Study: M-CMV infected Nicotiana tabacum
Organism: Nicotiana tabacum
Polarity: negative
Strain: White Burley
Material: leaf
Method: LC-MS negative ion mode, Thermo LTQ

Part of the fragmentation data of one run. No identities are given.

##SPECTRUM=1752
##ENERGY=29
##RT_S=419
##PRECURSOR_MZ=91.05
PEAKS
moz = 88.87, rel_int = 1
moz = 90.81, rel_int = 100

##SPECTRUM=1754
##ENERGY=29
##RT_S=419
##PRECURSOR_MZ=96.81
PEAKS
moz = 52.77, rel_int = 2
moz = 96.74, rel_int = 100

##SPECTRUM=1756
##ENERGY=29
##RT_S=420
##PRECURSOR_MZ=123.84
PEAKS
moz = 61.68, rel_int = 100
moz = 79.49, rel_int = 83
moz = 104.95, rel_int = 9
moz = 123.85, rel_int = 24

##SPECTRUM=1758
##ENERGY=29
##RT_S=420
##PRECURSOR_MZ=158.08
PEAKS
moz = 111.04, rel_int = 1
moz = 112.91, rel_int = 2
moz = 113.87, rel_int = 1
moz = 129.03, rel_int = 1
moz = 138.86, rel_int = 1
moz = 140.98, rel_int = 1
moz = 157.95, rel_int = 100

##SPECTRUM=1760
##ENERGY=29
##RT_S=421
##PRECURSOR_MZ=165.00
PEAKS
moz = 59.79, rel_int = 5
moz = 73.87, rel_int = 9
moz = 74.86, rel_int = 12
moz = 75.90, rel_int = 6
moz = 92.89, rel_int = 8
moz = 99.71, rel_int = 4
moz = 100.91, rel_int = 15
moz = 101.75, rel_int = 100
moz = 102.71, rel_int = 14
moz = 115.08, rel_int = 6
moz = 115.85, rel_int = 7
moz = 118.17, rel_int = 8
moz = 119.06, rel_int = 4
moz = 120.79, rel_int = 23
moz = 132.00, rel_int = 9
moz = 133.13, rel_int = 15
moz = 135.11, rel_int = 8
moz = 136.16, rel_int = 26
moz = 136.92, rel_int = 54
moz = 146.92, rel_int = 15
moz = 148.91, rel_int = 20
moz = 165.00, rel_int = 20

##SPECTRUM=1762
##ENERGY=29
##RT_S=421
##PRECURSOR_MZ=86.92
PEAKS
moz = 85.79, rel_int = 18
moz = 86.76, rel_int = 100

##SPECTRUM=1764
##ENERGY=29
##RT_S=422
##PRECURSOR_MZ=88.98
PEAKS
moz = 87.92, rel_int = 11
moz = 88.83, rel_int = 100

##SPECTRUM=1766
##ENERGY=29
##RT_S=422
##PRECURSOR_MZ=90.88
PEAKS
moz = 88.85, rel_int = 1
moz = 90.74, rel_int = 100

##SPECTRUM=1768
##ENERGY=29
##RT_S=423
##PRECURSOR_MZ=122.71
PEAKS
moz = 58.62, rel_int = 3
moz = 77.79, rel_int = 5
moz = 94.89, rel_int = 2
moz = 103.77, rel_int = 5
moz = 104.83, rel_int = 6
moz = 122.83, rel_int = 100

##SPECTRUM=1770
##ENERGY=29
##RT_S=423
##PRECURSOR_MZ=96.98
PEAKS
moz = 52.76, rel_int = 3
moz = 96.73, rel_int = 100

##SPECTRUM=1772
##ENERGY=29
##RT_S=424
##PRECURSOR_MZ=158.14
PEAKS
moz = 111.85, rel_int = 1
moz = 112.85, rel_int = 1
moz = 138.90, rel_int = 2
moz = 140.94, rel_int = 1
moz = 158.04, rel_int = 100

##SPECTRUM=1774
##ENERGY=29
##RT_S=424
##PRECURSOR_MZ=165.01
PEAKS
moz = 73.77, rel_int = 25
moz = 74.64, rel_int = 18
moz = 75.87, rel_int = 8
moz = 84.87, rel_int = 7
moz = 100.92, rel_int = 10
moz = 101.90, rel_int = 92
moz = 102.90, rel_int = 33
moz = 117.94, rel_int = 9
moz = 118.90, rel_int = 8
moz = 119.83, rel_int = 6
moz = 120.90, rel_int = 27
moz = 121.84, rel_int = 13
moz = 131.80, rel_int = 14
moz = 132.89, rel_int = 21
moz = 134.83, rel_int = 8
moz = 135.91, rel_int = 23
moz = 136.95, rel_int = 100
moz = 145.94, rel_int = 8
moz = 146.83, rel_int = 38
moz = 148.90, rel_int = 38
moz = 149.77, rel_int = 8
moz = 164.86, rel_int = 24

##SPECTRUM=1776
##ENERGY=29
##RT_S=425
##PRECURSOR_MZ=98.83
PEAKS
moz = 54.65, rel_int = 4
moz = 98.66, rel_int = 100

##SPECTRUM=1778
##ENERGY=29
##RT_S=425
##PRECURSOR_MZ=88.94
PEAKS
moz = 58.96, rel_int = 1
moz = 88.81, rel_int = 100

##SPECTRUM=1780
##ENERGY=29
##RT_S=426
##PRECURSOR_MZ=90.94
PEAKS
moz = 59.92, rel_int = 1
moz = 88.85, rel_int = 1
moz = 90.70, rel_int = 100

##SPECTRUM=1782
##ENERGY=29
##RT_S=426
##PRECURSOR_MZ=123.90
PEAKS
moz = 61.78, rel_int = 100
moz = 79.04, rel_int = 15
moz = 79.69, rel_int = 68
moz = 104.80, rel_int = 7
moz = 123.84, rel_int = 32

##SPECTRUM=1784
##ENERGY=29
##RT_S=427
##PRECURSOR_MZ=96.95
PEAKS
moz = 52.71, rel_int = 3
moz = 96.74, rel_int = 100

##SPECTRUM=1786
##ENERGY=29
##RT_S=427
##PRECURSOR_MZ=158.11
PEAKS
moz = 96.98, rel_int = 1
moz = 110.97, rel_int = 1
moz = 112.90, rel_int = 2
moz = 113.99, rel_int = 1
moz = 128.91, rel_int = 1
moz = 138.91, rel_int = 2
moz = 139.99, rel_int = 1
moz = 158.04, rel_int = 100

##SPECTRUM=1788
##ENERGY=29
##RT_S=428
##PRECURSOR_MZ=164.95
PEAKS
moz = 59.80, rel_int = 11
moz = 73.79, rel_int = 9
moz = 74.76, rel_int = 9
moz = 75.69, rel_int = 8
moz = 86.86, rel_int = 6
moz = 92.86, rel_int = 11
moz = 100.79, rel_int = 16
moz = 101.82, rel_int = 100
moz = 102.88, rel_int = 16
moz = 117.87, rel_int = 7
moz = 118.88, rel_int = 8
moz = 119.87, rel_int = 12
moz = 120.83, rel_int = 18
moz = 132.92, rel_int = 17
moz = 133.93, rel_int = 6
moz = 135.20, rel_int = 12
moz = 136.11, rel_int = 25
moz = 136.99, rel_int = 54
moz = 145.87, rel_int = 12
moz = 146.89, rel_int = 35
moz = 148.95, rel_int = 18
moz = 164.80, rel_int = 23

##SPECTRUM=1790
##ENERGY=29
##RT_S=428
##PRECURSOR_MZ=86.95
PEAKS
moz = 85.90, rel_int = 25
moz = 86.70, rel_int = 100

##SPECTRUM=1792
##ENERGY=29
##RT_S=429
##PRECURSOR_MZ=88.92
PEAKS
moz = 87.86, rel_int = 10
moz = 88.80, rel_int = 100

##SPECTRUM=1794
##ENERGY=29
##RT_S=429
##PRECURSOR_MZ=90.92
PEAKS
moz = 88.78, rel_int = 2
moz = 90.72, rel_int = 100

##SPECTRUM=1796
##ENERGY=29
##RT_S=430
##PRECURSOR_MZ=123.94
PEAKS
moz = 61.71, rel_int = 100
moz = 79.20, rel_int = 25
moz = 79.84, rel_int = 56
moz = 104.95, rel_int = 10
moz = 123.93, rel_int = 29

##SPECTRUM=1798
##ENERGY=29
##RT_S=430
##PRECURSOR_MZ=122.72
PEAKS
moz = 58.97, rel_int = 2
moz = 59.79, rel_int = 3
moz = 77.80, rel_int = 8
moz = 91.97, rel_int = 2
moz = 92.87, rel_int = 2
moz = 94.95, rel_int = 2
moz = 103.79, rel_int = 5
moz = 104.79, rel_int = 2
moz = 122.95, rel_int = 100

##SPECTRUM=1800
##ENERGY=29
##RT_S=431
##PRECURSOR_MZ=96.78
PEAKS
moz = 52.72, rel_int = 3
moz = 96.64, rel_int = 100

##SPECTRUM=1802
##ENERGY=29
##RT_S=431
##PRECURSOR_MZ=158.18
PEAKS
moz = 96.91, rel_int = 1
moz = 110.97, rel_int = 1
moz = 112.96, rel_int = 2
moz = 114.88, rel_int = 1
moz = 128.89, rel_int = 1
moz = 138.95, rel_int = 2
moz = 140.85, rel_int = 1
moz = 157.98, rel_int = 100

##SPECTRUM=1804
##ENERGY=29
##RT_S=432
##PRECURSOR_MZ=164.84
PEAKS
moz = 60.61, rel_int = 6
moz = 73.74, rel_int = 21
moz = 74.83, rel_int = 20
moz = 75.83, rel_int = 12
moz = 84.76, rel_int = 5
moz = 92.59, rel_int = 7
moz = 100.89, rel_int = 8
moz = 101.79, rel_int = 100
moz = 102.84, rel_int = 23
moz = 117.82, rel_int = 8
moz = 119.83, rel_int = 12
moz = 120.73, rel_int = 38
moz = 131.77, rel_int = 10
moz = 132.94, rel_int = 17
moz = 133.78, rel_int = 8
moz = 135.16, rel_int = 11
moz = 135.84, rel_int = 27
moz = 136.84, rel_int = 78
moz = 146.93, rel_int = 28
moz = 148.20, rel_int = 5
moz = 148.85, rel_int = 30
moz = 164.99, rel_int = 28

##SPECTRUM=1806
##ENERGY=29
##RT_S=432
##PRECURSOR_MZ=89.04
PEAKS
moz = 58.92, rel_int = 1
moz = 70.94, rel_int = 1
moz = 88.83, rel_int = 100

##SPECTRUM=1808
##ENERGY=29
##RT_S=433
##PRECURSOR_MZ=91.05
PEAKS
moz = 58.89, rel_int = 1
moz = 88.80, rel_int = 2
moz = 90.83, rel_int = 100

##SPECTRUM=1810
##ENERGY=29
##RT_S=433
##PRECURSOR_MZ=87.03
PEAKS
moz = 85.90, rel_int = 16
moz = 86.75, rel_int = 100
